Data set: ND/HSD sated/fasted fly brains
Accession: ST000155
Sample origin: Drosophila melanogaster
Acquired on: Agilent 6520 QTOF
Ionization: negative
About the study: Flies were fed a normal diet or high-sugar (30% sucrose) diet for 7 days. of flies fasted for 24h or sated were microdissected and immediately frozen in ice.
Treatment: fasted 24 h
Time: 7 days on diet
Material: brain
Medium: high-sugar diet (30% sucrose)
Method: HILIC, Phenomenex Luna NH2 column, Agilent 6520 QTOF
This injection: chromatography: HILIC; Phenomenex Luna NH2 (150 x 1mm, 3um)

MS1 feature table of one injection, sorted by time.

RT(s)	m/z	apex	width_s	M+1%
1548	288.910	1.8e3	111	-
1548	374.850	1.3e3	20	-
1548	630.789	7.4e2	12	-
1548	378.988	7.2e2	40	-
1548	400.862	6.6e2	29	-
1548	198.998	6.5e2	8	-
1548	285.096	6.3e2	23	-
1549	168.965	6.9e2	10	-
1550	314.894	1.3e3	20	-
1551	330.845	9.1e2	14	-
1552	595.804	9.7e2	15	-
1552	317.891	7.4e2	47	-
1552	291.090	7.3e2	8	-
1554	983.995	9.7e2	59	-
1554	432.832	9.2e2	16	-
1554	613.785	7.7e2	74	-
1554	491.801	7.3e2	43	-
1554	337.058	7.3e2	8	-
1554	168.961	6.9e2	13	-
1555	537.805	9.6e2	66	-
1555	134.975	7.3e2	15	-
1556	208.069	8.9e2	5	-
1556	176.979	8.5e2	14	-
1557	520.848	1.7e3	231	-
1557	1034.990	9.1e2	133	-
1557	291.086	8.4e2	28	-
1557	516.798	7.9e2	8	-
1557	211.915	7.0e2	9	-
1557	561.815	6.6e2	9	-
1557	623.822	6.4e2	41	-
1558	459.830	7.5e2	29	-
1559	332.889	8.7e2	13	-
1559	198.954	8.3e2	64	-
1559	254.953	7.5e2	43	-
1560	196.906	1.3e3	58	-
1560	285.045	8.9e2	8	-
1560	700.801	8.7e2	6	-
1560	295.889	7.4e2	12	-
1560	597.827	6.6e2	10	-
1561	683.790	7.7e2	27	-
1562	595.801	9.2e2	10	-
1562	199.000	9.0e2	35	-
1562	373.863	7.0e2	16	-
1563	270.931	8.6e2	9	-
1564	275.881	1.1e3	54	-
1564	502.837	8.4e2	24	-
1564	276.930	6.7e2	14	-
1565	374.852	1.1e3	19	-
1565	150.941	8.2e2	25	-
1565	254.957	7.7e2	15	-
1565	561.810	6.8e2	18	-
1566	413.874	1.6e3	8	-
1566	276.878	8.9e2	27	-
1566	726.789	6.5e2	107	-
1567	253.020	7.5e2	43	-
1568	413.824	1.2e3	8	-
1568	272.881	9.2e2	16	-
1568	804.771	6.4e2	19	-
1569	330.847	9.2e2	7	-
1569	537.809	9.2e2	87	-
1569	319.889	7.3e2	80	-
1570	597.818	7.4e2	10	-
1570	864.740	6.8e2	32	-
1571	550.766	8.7e2	78	-
1571	735.768	6.9e2	36	-
1572	683.788	8.0e2	30	-
1572	208.070	6.5e2	21	-
1573	701.799	6.6e2	62	-
1575	254.903	1.2e3	7	-
1575	516.800	8.5e2	9	-
1575	505.988	7.4e2	20	-
1576	551.816	7.4e2	35	-
1576	348.857	6.4e2	23	-
1578	186.975	1.8e3	42	-
1578	276.929	1.0e3	10	-
1578	478.840	7.8e2	17	-
1578	614.783	6.9e2	25	-
1579	1062.018	6.4e2	32	-
1580	138.978	6.6e2	7	-
1581	390.867	9.0e2	37	-
1581	295.889	7.6e2	36	-
1582	838.740	8.4e2	15	-
1583	312.983	7.8e2	27	-
1584	196.908	1.2e3	7	-
1584	186.977	9.6e2	6	-
1584	630.794	8.8e2	95	-
1584	340.895	6.3e2	14	-
1585	596.817	1.6e3	39	-
1585	612.786	1.5e3	359	-
1585	553.818	1.2e3	96	-
1585	252.926	1.1e3	15	-
1586	374.855	1.1e3	23	-
1586	168.963	8.7e2	26	-
1586	150.941	7.4e2	18	-
1586	337.065	7.0e2	28	-
1586	313.901	6.8e2	14	-
1587	314.895	1.1e3	23	-
1587	332.890	9.1e2	12	-
1588	413.824	1.4e3	12	-
1588	595.792	1.1e3	14	-
1588	291.082	7.0e2	9	-
1589	516.804	6.8e2	9	-
1589	372.967	6.3e2	40	-
1590	192.904	1.8e3	51	-
1590	413.873	1.8e3	12	-
1590	330.845	7.3e2	5	-
1590	348.855	6.6e2	38	-
1591	624.816	7.0e2	14	-
1592	520.844	1.6e3	7	-
1592	196.904	1.5e3	8	-
1592	804.761	7.0e2	15	-
1593	287.913	8.6e2	15	-
1593	452.827	6.8e2	15	-
1593	348.862	6.3e2	18	-
1594	254.905	1.5e3	56	-
1594	198.955	8.9e2	56	-
1594	252.923	8.1e2	29	-
1595	658.790	9.5e2	40	53
1595	272.882	8.3e2	20	-
1596	490.801	1.5e3	137	-
1596	314.889	1.1e3	13	-
1596	354.960	8.6e2	6	-
1596	431.834	8.1e2	100	-
1596	550.772	7.2e2	12	-
1597	186.974	1.3e3	19	-
1597	199.000	1.2e3	24	-
1597	255.233	1.1e3	39	-
1597	276.877	8.8e2	22	-
1598	276.929	7.5e2	13	-
1599	596.814	1.2e3	7	-
1599	812.747	7.2e2	35	-
1600	176.933	8.5e2	17	-
1600	598.823	7.1e2	19	-
1601	339.896	1.0e3	49	-
1602	984.001	8.6e2	25	-
1602	285.047	8.6e2	35	-
1602	374.861	8.4e2	8	-
1603	691.977	7.8e2	54	-
1603	254.956	7.1e2	6	-
1603	332.890	7.1e2	8	-
1603	593.781	7.0e2	31	-
1603	735.772	6.7e2	37	-
1604	196.905	1.2e3	9	-
1604	637.781	1.1e3	18	-
1604	516.796	7.3e2	12	-
1605	137.937	1.5e3	23	-
1605	314.896	1.1e3	8	-
1605	550.767	7.1e2	52	-
1606	838.746	9.6e2	66	-
1606	270.930	8.5e2	10	-
1606	372.971	6.8e2	8	-
1608	330.906	1.1e3	9	-
1608	59.015	6.8e2	24	-
1608	786.754	6.8e2	41	-
1608	330.848	6.4e2	9	-
1608	672.758	6.3e2	9	-
1609	554.814	1.0e3	43	-
1609	432.931	7.3e2	52	-
1609	381.906	7.3e2	40	-
1609	864.739	7.2e2	53	-
1609	378.989	6.9e2	31	-
1610	166.024	1.9e3	58	-
1610	199.001	1.1e3	33	-
1610	551.817	7.8e2	15	-
1611	212.916	8.3e2	24	-
1612	371.870	1.3e3	10	-
1612	358.881	1.1e3	64	-
1614	259.922	1.9e3	103	-
1614	762.767	7.3e2	66	-
1614	174.060	7.3e2	14	-
1614	400.861	6.5e2	28	-
1616	663.788	7.6e2	10	62
1616	366.883	6.3e2	7	-
1617	372.865	1.3e3	27	-
1617	270.934	8.2e2	8	-
1617	392.848	6.4e2	6	-
1618	354.957	1.6e3	53	-
1618	272.883	9.9e2	6	-
1618	640.780	8.2e2	19	-
1618	804.768	8.1e2	51	-
1618	276.879	7.9e2	16	-
1618	478.843	7.5e2	10	-
1619	760.767	1.7e3	259	-
1619	379.909	9.7e2	76	-
1619	759.770	8.0e2	66	-
1620	700.798	1.4e3	98	-
1620	432.832	9.2e2	46	-
1620	253.020	8.8e2	10	-
1620	672.763	6.8e2	13	-
1620	252.923	6.5e2	25	-
1621	597.819	7.4e2	30	-
1621	343.997	7.2e2	37	-
1621	373.862	6.4e2	14	-
1622	275.882	1.0e3	23	-
1622	551.817	7.6e2	25	-
1622	397.045	6.5e2	16	-
1623	260.920	1.7e3	159	-
1623	330.850	8.0e2	13	-
1623	742.753	6.5e2	36	-
1624	594.776	1.8e3	172	-
